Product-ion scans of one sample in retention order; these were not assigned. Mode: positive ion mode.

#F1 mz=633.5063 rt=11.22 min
633.505,1.00; 631.494,0.40; 631.536,0.28; 562.504,0.22; 573.503,0.18; 563.510,0.17; 571.481,0.17; 572.467,0.17; 573.468,0.16; 574.484,0.16; 510.551,0.15; 124.088,0.13; 494.564,0.12; 575.405,0.12; 207.214,0.11; 630.508,0.11; 245.221,0.11; 305.340,0.11; 235.202,0.11; 613.516,0.10; 265.169,0.10; 631.610,0.10; 630.561,0.10; 141.022,0.10; 226.943,0.10; 125.075,0.10; 264.267,0.10; 560.487,0.10; 617.588,0.10; 121.059,0.09; 348.254,0.09; 419.350,0.09; 449.438,0.09; 521.510,0.09; 600.284,0.09; 113.134,0.09

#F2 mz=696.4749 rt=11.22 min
560.500,1.00; 253.068,0.47; 561.505,0.43; 562.496,0.17; 254.071,0.16; 694.634,0.13; 209.078,0.13; 325.311,0.13; 181.052,0.12; 235.056,0.12; 546.531,0.09; 158.964,0.09; 259.247,0.09; 149.105,0.08; 158.153,0.08; 309.140,0.08; 353.322,0.08; 124.088,0.08; 443.302,0.08; 145.100,0.08; 193.211,0.08; 692.519,0.08; 164.077,0.08; 461.486,0.08; 181.132,0.07; 323.188,0.07; 161.132,0.07; 182.045,0.07; 327.192,0.07; 125.082,0.07; 184.076,0.07; 284.264,0.07; 613.334,0.07; 652.589,0.07; 624.416,0.07; 221.227,0.07

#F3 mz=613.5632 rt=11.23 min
613.565,1.00; 355.071,0.38; 557.458,0.33; 287.009,0.28; 356.068,0.26; 299.071,0.23; 285.009,0.22; 374.111,0.18; 239.093,0.18; 97.114,0.17; 557.504,0.16; 191.182,0.15; 308.297,0.15; 125.133,0.15; 358.072,0.15; 149.046,0.14; 357.068,0.14; 477.253,0.13; 281.289,0.13; 611.539,0.13; 111.113,0.13; 284.267,0.13; 334.314,0.13; 372.225,0.13; 167.055,0.13; 395.352,0.13; 402.997,0.13; 110.059,0.12; 251.275,0.12; 293.249,0.12; 282.310,0.12; 139.112,0.11; 318.275,0.11; 610.530,0.11; 268.987,0.11; 301.293,0.11

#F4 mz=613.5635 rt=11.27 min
613.562,1.00; 610.545,0.43; 264.263,0.33; 557.453,0.28; 475.476,0.19; 611.540,0.19; 221.088,0.16; 262.080,0.15; 133.114,0.14; 164.068,0.14; 199.149,0.14; 218.130,0.13; 328.282,0.13; 558.563,0.13; 313.269,0.13; 138.133,0.12; 166.098,0.12; 177.159,0.12; 459.506,0.12; 611.690,0.12; 123.115,0.12; 611.321,0.12; 147.065,0.12; 268.292,0.12; 336.324,0.12; 226.249,0.11; 477.335,0.11; 216.121,0.11; 279.075,0.11; 457.421,0.11; 536.552,0.11; 187.109,0.11; 544.539,0.11; 610.345,0.11; 320.289,0.11; 444.382,0.11

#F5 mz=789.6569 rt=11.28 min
124.086,1.00; 184.071,0.55; 789.651,0.53; 787.603,0.37; 130.156,0.23; 494.564,0.21; 560.512,0.20; 125.089,0.17; 723.619,0.17; 348.339,0.17; 561.503,0.17; 125.076,0.16; 252.960,0.14; 249.978,0.13; 139.104,0.13; 109.071,0.12; 164.008,0.12; 283.252,0.12; 126.046,0.12; 336.265,0.12; 787.734,0.12; 255.051,0.11; 127.086,0.11; 252.117,0.11; 256.135,0.11; 476.363,0.11; 514.307,0.11; 742.462,0.11; 253.106,0.10; 487.175,0.10; 663.442,0.10; 786.550,0.10; 251.199,0.10; 175.070,0.10; 341.164,0.10; 126.102,0.09

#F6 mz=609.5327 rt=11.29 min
609.529,1.00; 606.477,0.25; 262.273,0.15; 607.526,0.13; 340.280,0.13; 111.116,0.12; 132.098,0.11; 283.088,0.11; 149.024,0.11; 301.058,0.11; 356.077,0.11; 286.016,0.11; 299.053,0.11; 561.310,0.10; 352.350,0.10; 561.483,0.10; 367.233,0.10; 283.319,0.10; 423.156,0.09; 223.171,0.09; 565.430,0.09; 518.536,0.09; 607.480,0.09; 607.571,0.09; 252.275,0.09; 264.267,0.09; 268.263,0.09; 420.988,0.09; 165.166,0.09; 338.299,0.08; 457.434,0.08; 101.063,0.08; 511.561,0.08; 522.495,0.08; 607.320,0.08; 419.122,0.08

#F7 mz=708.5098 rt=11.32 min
663.451,1.00; 607.391,0.75; 664.456,0.68; 608.386,0.66; 551.330,0.57; 705.561,0.35; 706.568,0.30; 639.499,0.20; 609.402,0.20; 610.400,0.18; 210.125,0.18; 607.033,0.16; 413.257,0.16; 555.556,0.16; 688.468,0.16; 652.911,0.15; 687.492,0.15; 705.420,0.15; 706.716,0.15; 324.214,0.14; 573.594,0.14; 569.071,0.14; 622.019,0.14; 704.515,0.14; 184.067,0.14; 564.522,0.14; 495.378,0.13; 663.363,0.13; 433.268,0.13; 639.578,0.13; 451.458,0.12; 662.493,0.12; 586.516,0.12; 397.374,0.12; 496.583,0.12; 503.358,0.12

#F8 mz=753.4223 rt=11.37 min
685.435,1.00; 686.439,0.59; 607.388,0.35; 663.444,0.31; 184.068,0.21; 361.274,0.18; 552.338,0.16; 387.274,0.15; 551.324,0.15; 687.437,0.15; 184.111,0.13; 94.067,0.13; 697.473,0.13; 203.178,0.12; 161.081,0.11; 664.628,0.11; 215.087,0.11; 195.009,0.11; 687.619,0.10; 749.586,0.10; 551.515,0.09; 269.244,0.09; 216.919,0.09; 389.307,0.09; 495.578,0.09; 484.282,0.08; 677.906,0.08; 701.666,0.08; 494.569,0.08; 464.313,0.08; 664.468,0.08; 391.318,0.07; 137.133,0.07; 552.383,0.07; 573.479,0.07; 612.540,0.07

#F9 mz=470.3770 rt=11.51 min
470.375,1.00; 467.541,0.15; 343.220,0.11; 244.268,0.10; 176.987,0.10; 226.264,0.10; 427.353,0.10; 272.290,0.09; 468.541,0.09; 277.084,0.09; 267.288,0.08; 350.194,0.08; 194.997,0.08; 385.118,0.08; 297.146,0.08; 433.049,0.08; 468.366,0.08; 245.264,0.07; 137.107,0.07; 270.247,0.07; 295.159,0.07; 132.098,0.07; 467.278,0.07; 276.085,0.06; 351.009,0.06; 404.399,0.06; 254.281,0.06; 155.083,0.06; 466.072,0.06; 241.033,0.05; 191.133,0.05; 288.185,0.05; 410.438,0.05; 415.358,0.05; 429.301,0.05; 454.357,0.05

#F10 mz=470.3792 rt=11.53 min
470.378,1.00; 467.532,0.23; 105.066,0.15; 226.946,0.14; 150.086,0.14; 345.064,0.14; 188.146,0.14; 350.197,0.14; 244.260,0.13; 242.244,0.13; 237.135,0.13; 256.231,0.13; 301.179,0.12; 455.242,0.12; 315.190,0.12; 468.335,0.12; 254.287,0.11; 381.312,0.11; 172.115,0.11; 272.291,0.11; 255.220,0.10; 273.288,0.10; 226.243,0.10; 391.361,0.10; 343.208,0.10; 336.160,0.09; 467.497,0.09; 121.099,0.09; 270.289,0.08; 242.216,0.08; 229.165,0.07; 317.137,0.07

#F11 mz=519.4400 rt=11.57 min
517.415,1.00; 517.529,0.76; 256.261,0.65; 475.318,0.64; 181.113,0.60; 264.263,0.58; 270.309,0.56; 256.864,0.54; 516.361,0.54; 124.091,0.53; 517.489,0.51; 123.122,0.50; 141.166,0.49; 270.331,0.49; 162.994,0.46; 471.378,0.46; 254.281,0.45; 195.011,0.44; 284.300,0.44; 266.781,0.44; 270.276,0.43; 226.043,0.42; 265.027,0.42; 373.188,0.42; 390.155,0.42; 459.419,0.42; 97.104,0.41; 286.308,0.40; 460.421,0.40; 317.215,0.40; 191.045,0.39; 297.228,0.39; 517.296,0.39; 241.271,0.37; 397.366,0.37; 377.220,0.36

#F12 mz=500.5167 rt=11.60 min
497.576,1.00; 500.518,0.78; 498.578,0.19; 156.144,0.17; 165.107,0.15; 223.043,0.15; 498.498,0.15; 413.374,0.15; 155.140,0.14; 135.006,0.13; 460.469,0.13; 295.055,0.13; 254.267,0.12; 241.088,0.11; 303.076,0.11; 317.197,0.11; 498.436,0.11; 217.077,0.11; 286.305,0.11; 109.098,0.11; 263.172,0.11; 253.140,0.10; 108.077,0.10; 123.040,0.10; 198.073,0.10; 439.809,0.10; 443.409,0.10; 215.172,0.10; 302.284,0.10; 158.961,0.09; 315.200,0.09; 295.144,0.09; 441.123,0.09; 457.403,0.09; 479.530,0.09; 368.147,0.09

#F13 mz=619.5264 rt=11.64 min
619.528,1.00; 617.501,0.24; 559.502,0.22; 557.456,0.14; 558.478,0.08; 617.567,0.06; 561.509,0.05; 616.573,0.05; 539.993,0.05; 285.048,0.04; 195.205,0.04; 284.907,0.04; 577.289,0.04; 560.506,0.04; 264.264,0.03; 282.317,0.03; 617.638,0.03; 122.091,0.03; 374.310,0.03; 147.113,0.03; 208.894,0.03; 282.353,0.03; 335.361,0.03; 559.376,0.03; 125.086,0.03; 357.334,0.03; 559.569,0.03; 151.150,0.03; 226.090,0.03; 293.242,0.03; 267.183,0.03; 478.004,0.03; 497.456,0.03; 561.409,0.03; 216.978,0.03; 309.124,0.02

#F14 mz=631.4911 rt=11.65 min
631.493,1.00; 571.465,0.42; 264.271,0.35; 629.467,0.23; 573.494,0.22; 209.089,0.19; 629.529,0.18; 111.136,0.16; 98.072,0.16; 134.006,0.16; 175.143,0.16; 245.223,0.16; 613.589,0.15; 137.074,0.15; 537.589,0.15; 365.246,0.14; 244.023,0.14; 273.103,0.14; 371.155,0.14; 218.918,0.14; 308.286,0.14; 572.542,0.14; 97.102,0.14; 574.506,0.14; 124.085,0.13; 562.510,0.13; 111.117,0.13; 125.092,0.13; 182.128,0.13; 280.299,0.13; 481.278,0.13; 393.271,0.12; 569.511,0.12; 413.257,0.12; 318.204,0.12; 216.957,0.12

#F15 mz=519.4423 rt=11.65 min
268.296,1.00; 254.246,0.95; 282.277,0.84; 519.445,0.61; 459.418,0.58; 270.316,0.45; 235.241,0.43; 315.112,0.42; 283.289,0.41; 177.109,0.40; 242.287,0.40; 491.546,0.40; 133.085,0.38; 255.286,0.38; 256.264,0.37; 284.291,0.37; 517.357,0.37; 159.117,0.35; 285.098,0.35; 517.461,0.35; 235.131,0.34; 110.095,0.34; 111.086,0.34; 149.131,0.34; 462.430,0.33; 382.162,0.32; 268.256,0.32; 277.143,0.31; 364.320,0.31; 239.117,0.31; 264.271,0.31; 284.253,0.31; 473.386,0.31; 503.500,0.30; 323.137,0.29; 312.281,0.29

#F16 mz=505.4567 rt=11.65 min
503.443,1.00; 179.144,0.52; 503.407,0.52; 271.322,0.48; 389.197,0.48; 222.141,0.47; 439.325,0.45; 179.096,0.43; 242.275,0.43; 109.102,0.41; 242.009,0.41; 249.227,0.38; 502.522,0.38; 137.070,0.37; 490.510,0.37; 502.484,0.37; 258.274,0.36; 298.308,0.36; 256.297,0.35; 464.508,0.35; 491.524,0.35; 123.093,0.34; 139.111,0.33; 250.261,0.33; 457.361,0.33; 462.507,0.32; 463.253,0.32; 173.016,0.31; 255.057,0.31; 282.319,0.31; 135.004,0.30; 264.260,0.30; 503.513,0.30; 240.271,0.29; 268.305,0.29; 359.246,0.29

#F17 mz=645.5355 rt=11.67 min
645.530,1.00; 585.486,0.38; 264.265,0.32; 587.527,0.27; 586.492,0.26; 110.070,0.25; 477.292,0.18; 643.549,0.18; 111.089,0.16; 536.577,0.16; 588.538,0.15; 575.510,0.14; 113.068,0.13; 185.126,0.13; 282.272,0.13; 471.426,0.13; 511.436,0.13; 643.603,0.13; 155.029,0.12; 301.028,0.12; 111.069,0.12; 163.078,0.12; 175.144,0.11; 589.573,0.11; 115.075,0.11; 313.023,0.11; 642.306,0.11; 121.099,0.11; 135.055,0.11; 265.269,0.11; 311.183,0.11; 317.166,0.11; 363.202,0.11; 527.484,0.11; 124.085,0.10; 488.528,0.10

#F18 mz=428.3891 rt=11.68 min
428.389,1.00; 336.247,0.11; 186.099,0.10; 219.127,0.10; 181.078,0.09; 267.740,0.09; 120.989,0.08; 309.277,0.08; 327.221,0.08; 315.119,0.08; 281.092,0.08; 315.194,0.07; 183.060,0.07; 341.183,0.06; 425.499,0.06; 221.186,0.06; 295.141,0.06; 219.218,0.06; 369.221,0.06; 169.088,0.06; 237.111,0.05; 293.174,0.05; 317.138,0.05; 132.114,0.05; 216.174,0.05; 426.459,0.05; 265.102,0.04

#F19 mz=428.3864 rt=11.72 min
428.387,1.00; 206.079,0.13; 381.273,0.12; 120.993,0.12; 124.085,0.11; 425.453,0.11; 171.006,0.11; 342.163,0.10; 132.098,0.10; 254.220,0.10; 237.101,0.09; 209.112,0.09; 384.069,0.09; 386.316,0.09; 227.252,0.08; 302.139,0.08; 329.219,0.08; 426.278,0.08; 183.065,0.07; 268.305,0.07; 383.290,0.07; 226.955,0.07; 258.041,0.07; 384.213,0.07; 425.379,0.07; 191.067,0.06; 385.269,0.06; 300.324,0.06; 201.086,0.06; 316.147,0.06; 170.113,0.06; 221.200,0.06; 342.288,0.05

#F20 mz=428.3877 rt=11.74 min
428.389,1.00; 172.171,0.12; 345.274,0.11; 223.061,0.11; 205.118,0.11; 174.064,0.10; 378.201,0.10; 380.389,0.10; 130.156,0.10; 426.454,0.10; 227.027,0.10; 410.281,0.09; 242.997,0.09; 310.174,0.09; 395.087,0.09; 147.113,0.09; 312.299,0.08; 221.118,0.08; 319.297,0.08; 299.109,0.08; 426.206,0.08; 205.084,0.07; 248.249,0.07; 311.295,0.07; 162.977,0.06; 173.171,0.06; 122.107,0.06; 385.317,0.06; 359.250,0.05

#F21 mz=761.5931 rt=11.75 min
184.072,1.00; 759.585,0.25; 759.693,0.19; 494.567,0.12; 761.589,0.12; 185.072,0.11; 758.689,0.08; 125.002,0.07; 174.156,0.07; 165.115,0.07; 758.605,0.06; 203.184,0.06; 208.891,0.06; 111.119,0.06; 107.969,0.06; 184.103,0.06; 97.077,0.06; 186.072,0.06; 222.008,0.06; 351.303,0.06; 758.642,0.06; 640.574,0.06; 152.114,0.06; 307.226,0.06; 759.448,0.06; 491.352,0.06; 516.506,0.05; 485.527,0.05; 619.523,0.05; 720.260,0.05; 222.139,0.05; 237.108,0.05; 306.279,0.05; 387.192,0.05; 269.127,0.05; 515.007,0.05

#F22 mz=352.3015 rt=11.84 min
352.303,1.00; 216.922,0.15; 158.070,0.15; 350.183,0.14; 176.081,0.12; 251.136,0.11; 292.143,0.11; 120.987,0.10; 133.103,0.10; 95.085,0.09; 181.091,0.09; 184.073,0.09; 279.148,0.09; 90.976,0.09; 264.259,0.09; 148.033,0.09; 163.147,0.09; 135.080,0.09; 253.121,0.09; 293.135,0.08; 294.301,0.08; 109.100,0.08; 123.042,0.08; 295.131,0.08; 317.169,0.08; 337.181,0.08; 332.111,0.07; 164.108,0.07; 281.142,0.06; 296.238,0.06; 309.183,0.06; 333.250,0.06

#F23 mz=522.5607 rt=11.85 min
522.560,1.00; 520.579,0.52; 280.257,0.07; 270.277,0.07; 270.312,0.07; 520.516,0.06; 268.300,0.05; 210.157,0.05; 132.107,0.05; 282.276,0.04; 519.192,0.04; 189.022,0.04; 519.367,0.04; 98.924,0.04; 502.498,0.04; 506.555,0.04; 278.222,0.04; 125.086,0.04; 135.002,0.04; 211.204,0.04; 282.316,0.04; 519.314,0.04; 124.081,0.04; 123.115,0.04; 219.206,0.04; 284.292,0.04; 264.272,0.04; 286.299,0.04; 272.299,0.04; 483.338,0.04; 268.260,0.03; 382.111,0.03; 169.158,0.03; 354.379,0.03; 450.428,0.03; 301.151,0.03

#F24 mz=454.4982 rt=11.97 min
454.497,1.00; 452.491,0.30; 436.495,0.18; 258.283,0.15; 226.246,0.15; 413.266,0.14; 163.002,0.14; 254.286,0.13; 114.095,0.13; 130.161,0.13; 202.089,0.12; 231.249,0.12; 230.249,0.11; 365.376,0.11; 109.102,0.10; 323.345,0.10; 149.131,0.10; 227.255,0.10; 147.000,0.09; 107.967,0.09; 255.283,0.09; 162.100,0.09; 437.488,0.09; 293.215,0.08; 397.258,0.08; 219.059,0.08; 315.151,0.08; 377.092,0.08; 388.237,0.08; 135.004,0.08; 240.259,0.08; 452.405,0.08; 383.165,0.08; 360.226,0.07; 413.221,0.07; 193.081,0.07

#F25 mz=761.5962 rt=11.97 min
184.072,1.00; 185.077,0.16; 759.579,0.13; 759.661,0.12; 164.008,0.05; 276.888,0.04; 704.417,0.04; 758.610,0.04; 700.655,0.04; 704.660,0.04; 133.087,0.04; 146.983,0.04; 246.932,0.04; 642.526,0.04; 689.601,0.04; 352.906,0.04; 333.896,0.04; 758.678,0.04; 701.572,0.03; 162.994,0.03; 685.452,0.03; 757.672,0.03; 104.119,0.03; 125.044,0.03; 477.326,0.03; 693.619,0.03; 481.378,0.03; 579.541,0.03; 699.549,0.03; 311.256,0.03; 555.509,0.03; 700.562,0.03; 305.180,0.03; 748.639,0.03; 209.115,0.03; 464.364,0.03

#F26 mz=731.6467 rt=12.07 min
184.071,1.00; 731.647,0.59; 729.598,0.46; 124.086,0.29; 660.600,0.27; 339.281,0.20; 662.574,0.17; 671.557,0.17; 411.347,0.15; 209.155,0.15; 221.129,0.14; 500.284,0.14; 181.193,0.13; 125.093,0.13; 626.065,0.13; 136.092,0.13; 135.115,0.12; 310.289,0.12; 576.224,0.12; 729.713,0.12; 168.104,0.12; 340.290,0.12; 661.590,0.12; 125.130,0.11; 281.204,0.11; 403.207,0.11; 672.622,0.11; 216.925,0.11; 312.984,0.11; 454.495,0.11; 591.552,0.11; 392.813,0.11; 193.202,0.10; 247.119,0.10; 347.364,0.10; 365.162,0.10

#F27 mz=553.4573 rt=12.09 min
553.460,1.00; 551.626,0.45; 550.588,0.30; 492.549,0.27; 270.319,0.26; 264.274,0.26; 550.627,0.23; 537.582,0.23; 256.263,0.22; 550.545,0.22; 282.277,0.20; 270.281,0.20; 534.557,0.20; 282.319,0.20; 297.331,0.18; 493.555,0.18; 147.123,0.17; 533.542,0.16; 370.065,0.15; 254.283,0.15; 551.583,0.15; 550.707,0.15; 139.079,0.14; 133.085,0.13; 278.286,0.13; 495.299,0.13; 284.291,0.13; 271.315,0.13; 305.312,0.13; 336.363,0.13; 421.408,0.13; 506.567,0.13; 234.897,0.12; 551.725,0.12; 255.291,0.12; 269.087,0.12

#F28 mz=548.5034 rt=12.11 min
149.060,1.00; 107.051,0.99; 150.062,0.64; 167.069,0.59; 270.313,0.33; 163.110,0.33; 282.278,0.26; 168.074,0.26; 545.581,0.26; 546.500,0.26; 163.005,0.21; 144.084,0.20; 271.326,0.20; 254.284,0.18; 282.321,0.16; 459.809,0.16; 318.268,0.15; 302.156,0.15; 268.303,0.15; 546.441,0.15; 301.186,0.14; 487.458,0.14; 465.475,0.14; 492.551,0.14; 284.292,0.13; 296.330,0.13; 315.193,0.13; 476.528,0.13; 126.135,0.12; 205.118,0.12; 294.319,0.12; 267.122,0.12; 325.303,0.12; 161.099,0.12; 264.112,0.12; 177.083,0.11

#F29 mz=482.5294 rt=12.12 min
482.530,1.00; 480.523,0.26; 256.262,0.18; 268.297,0.14; 480.547,0.13; 254.281,0.13; 137.068,0.12; 414.317,0.12; 179.144,0.11; 124.088,0.11; 250.123,0.11; 241.219,0.11; 255.290,0.11; 357.233,0.11; 123.115,0.11; 422.486,0.10; 435.252,0.10; 421.257,0.10; 228.227,0.09; 191.061,0.09; 206.193,0.09; 424.446,0.09; 176.147,0.09; 109.117,0.09; 190.057,0.09; 240.231,0.08; 339.279,0.08; 465.529,0.08; 244.258,0.08; 107.081,0.08; 149.128,0.08; 258.279,0.08; 270.250,0.08; 89.918,0.07; 162.052,0.07; 215.169,0.07

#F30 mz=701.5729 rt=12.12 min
184.072,1.00; 701.576,0.34; 185.074,0.22; 699.618,0.18; 641.519,0.18; 339.283,0.18; 644.509,0.17; 132.103,0.14; 485.500,0.13; 123.120,0.13; 361.167,0.13; 335.264,0.12; 125.084,0.12; 337.271,0.12; 641.594,0.12; 644.600,0.12; 698.647,0.11; 106.956,0.11; 125.004,0.11; 138.129,0.11; 315.190,0.11; 166.097,0.11; 641.563,0.11; 178.129,0.10; 502.484,0.10; 630.581,0.10; 110.068,0.10; 185.094,0.10; 289.181,0.10; 124.092,0.10; 546.234,0.10; 180.079,0.10; 277.130,0.10; 333.232,0.10; 273.255,0.09; 279.258,0.09

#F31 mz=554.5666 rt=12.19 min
554.562,1.00; 552.611,0.49; 270.310,0.14; 534.565,0.14; 95.087,0.13; 551.638,0.12; 91.056,0.12; 163.086,0.12; 108.083,0.11; 255.213,0.10; 97.104,0.10; 264.270,0.10; 552.865,0.10; 220.955,0.09; 268.302,0.09; 286.305,0.09; 111.113,0.09; 173.126,0.09; 205.104,0.09; 270.234,0.09; 500.232,0.09; 190.090,0.09; 229.153,0.09; 394.324,0.09; 542.931,0.09; 545.388,0.09; 506.525,0.08; 283.320,0.08; 179.178,0.08; 191.185,0.08; 226.255,0.08; 271.169,0.08; 311.292,0.08; 329.151,0.08; 552.360,0.08; 241.070,0.08

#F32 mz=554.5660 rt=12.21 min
554.566,1.00; 552.601,0.83; 464.515,0.31; 492.552,0.28; 534.567,0.22; 535.585,0.22; 282.313,0.20; 551.630,0.20; 254.283,0.19; 256.272,0.19; 200.166,0.18; 279.192,0.17; 133.085,0.16; 190.172,0.16; 281.836,0.16; 353.744,0.16; 311.292,0.15; 536.488,0.15; 266.279,0.15; 177.112,0.15; 271.280,0.15; 216.086,0.14; 123.053,0.14; 195.097,0.14; 372.098,0.14; 391.035,0.14; 323.145,0.14; 141.164,0.13; 263.192,0.13; 282.280,0.13; 226.946,0.13; 245.984,0.13; 283.281,0.13; 155.150,0.12; 307.114,0.12; 301.207,0.12

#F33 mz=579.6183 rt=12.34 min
520.582,1.00; 521.583,0.48; 576.547,0.25; 282.311,0.18; 283.314,0.16; 577.546,0.14; 296.333,0.13; 267.300,0.13; 522.587,0.12; 511.260,0.12; 338.226,0.12; 127.084,0.12; 305.212,0.11; 240.273,0.11; 254.282,0.10; 559.583,0.10; 577.686,0.10; 351.225,0.09; 524.556,0.09; 340.258,0.09; 577.385,0.09; 283.289,0.09; 284.914,0.09; 191.180,0.09; 492.569,0.09; 524.247,0.09; 519.732,0.08; 268.299,0.08; 332.978,0.08; 409.190,0.08; 502.488,0.08; 512.043,0.08; 200.161,0.08; 442.122,0.08; 577.428,0.08; 178.092,0.08

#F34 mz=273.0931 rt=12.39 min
230.137,1.00; 172.092,0.28; 173.076,0.25; 124.088,0.17; 120.046,0.15; 119.060,0.14; 95.091,0.14; 231.145,0.13; 192.071,0.13; 231.122,0.13; 146.083,0.12; 107.048,0.11; 149.068,0.11; 188.998,0.11; 191.097,0.11; 149.094,0.11; 232.114,0.11; 122.078,0.11; 194.002,0.11; 214.129,0.11; 149.111,0.10; 171.089,0.10; 197.104,0.10; 215.085,0.10; 230.174,0.10; 150.059,0.09; 147.118,0.09; 148.085,0.08; 227.123,0.08; 255.115,0.08; 254.138,0.07; 124.118,0.06; 109.096,0.06; 217.151,0.06; 134.077,0.05

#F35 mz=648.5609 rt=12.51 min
648.563,1.00; 264.268,0.81; 587.535,0.62; 588.542,0.61; 265.271,0.55; 645.512,0.54; 646.629,0.50; 646.529,0.38; 646.537,0.32; 282.315,0.29; 646.583,0.24; 614.622,0.20; 110.077,0.19; 282.281,0.19; 316.296,0.18; 340.229,0.18; 355.282,0.17; 586.531,0.17; 138.094,0.17; 350.119,0.17; 497.293,0.16; 615.595,0.16; 150.030,0.16; 124.084,0.16; 443.427,0.16; 645.443,0.16; 310.324,0.15; 149.022,0.15; 281.846,0.15; 578.805,0.15; 264.164,0.14; 303.301,0.14; 308.304,0.14; 153.116,0.13; 351.379,0.13; 425.400,0.13

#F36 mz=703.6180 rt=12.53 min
184.073,1.00; 703.621,0.74; 701.565,0.59; 339.289,0.14; 643.574,0.12; 644.608,0.11; 138.098,0.10; 244.144,0.09; 291.230,0.09; 202.097,0.08; 118.083,0.08; 588.584,0.08; 325.274,0.08; 185.077,0.08; 388.209,0.08; 349.134,0.08; 583.558,0.08; 138.987,0.08; 165.085,0.08; 124.087,0.07; 150.932,0.07; 273.215,0.07; 565.528,0.07; 642.595,0.07; 325.328,0.07; 656.886,0.07; 301.179,0.07; 522.600,0.07; 319.233,0.07; 165.110,0.06; 419.278,0.06; 497.456,0.06; 523.598,0.06; 700.481,0.06; 337.279,0.06; 494.556,0.06

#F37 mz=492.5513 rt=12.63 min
478.537,1.00; 272.292,0.65; 492.548,0.56; 286.319,0.51; 254.282,0.31; 234.160,0.30; 321.243,0.29; 489.341,0.27; 490.376,0.26; 181.046,0.26; 125.090,0.25; 258.279,0.24; 350.737,0.24; 445.376,0.24; 455.756,0.24; 231.019,0.23; 255.277,0.23; 268.335,0.23; 298.305,0.23; 193.004,0.21; 282.314,0.21; 244.265,0.21; 268.300,0.20; 283.122,0.20; 256.170,0.20; 293.212,0.20; 95.087,0.20; 124.125,0.20; 240.266,0.20; 349.234,0.20; 490.514,0.20; 252.957,0.19; 482.422,0.19; 476.168,0.19; 177.016,0.18; 250.821,0.18

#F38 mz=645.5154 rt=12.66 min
645.513,1.00; 587.532,0.85; 643.580,0.49; 265.334,0.35; 111.117,0.33; 231.091,0.29; 523.609,0.29; 222.117,0.27; 582.233,0.27; 643.514,0.27; 313.160,0.26; 286.284,0.26; 122.111,0.25; 294.936,0.25; 247.248,0.23; 278.212,0.23; 162.992,0.23; 320.157,0.23; 641.620,0.23; 209.106,0.23; 307.288,0.22; 389.212,0.22; 642.509,0.22; 264.270,0.22; 325.314,0.22; 522.602,0.22; 585.464,0.22; 301.289,0.21; 569.601,0.21; 144.076,0.21; 474.212,0.21; 583.555,0.21; 582.601,0.20; 346.990,0.20; 179.066,0.20; 216.922,0.20

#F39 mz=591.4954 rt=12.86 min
308.295,1.00; 591.493,0.67; 325.323,0.51; 307.307,0.48; 326.319,0.29; 309.293,0.26; 589.510,0.25; 323.302,0.19; 306.278,0.19; 261.109,0.16; 589.564,0.15; 310.304,0.15; 221.792,0.13; 588.540,0.13; 588.529,0.12; 327.332,0.12; 168.171,0.12; 282.316,0.12; 484.314,0.11; 531.403,0.11; 576.612,0.11; 406.344,0.10; 576.577,0.10; 589.425,0.10; 322.284,0.10; 380.349,0.10; 449.256,0.09; 531.242,0.09; 268.296,0.09; 195.100,0.09; 514.434,0.09; 573.560,0.09; 181.081,0.09; 236.242,0.09; 417.292,0.09; 534.588,0.09

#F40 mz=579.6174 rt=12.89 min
521.582,1.00; 520.584,0.97; 296.296,0.32; 282.315,0.29; 577.517,0.24; 112.073,0.21; 286.299,0.18; 577.554,0.17; 309.170,0.17; 297.336,0.16; 338.391,0.16; 132.101,0.15; 164.149,0.15; 303.305,0.15; 268.312,0.15; 97.078,0.15; 255.280,0.15; 308.300,0.15; 148.983,0.14; 522.594,0.14; 264.267,0.14; 337.232,0.14; 576.535,0.14; 298.302,0.13; 577.443,0.13; 310.321,0.13; 520.639,0.13; 537.286,0.13; 493.581,0.13; 133.083,0.13; 280.166,0.13; 505.537,0.13; 564.476,0.13; 523.577,0.12; 534.525,0.12; 577.391,0.12

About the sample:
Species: Homo sapiens
Acquired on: maXis
This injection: material: cystic fibrosis sputum; clinical group: cystic fibrosis; treatment: culture in medium at set pH; dose: pH 8
Project: WinCF pH Experiment Dec 2015
Tags: Cystic Fibrosis
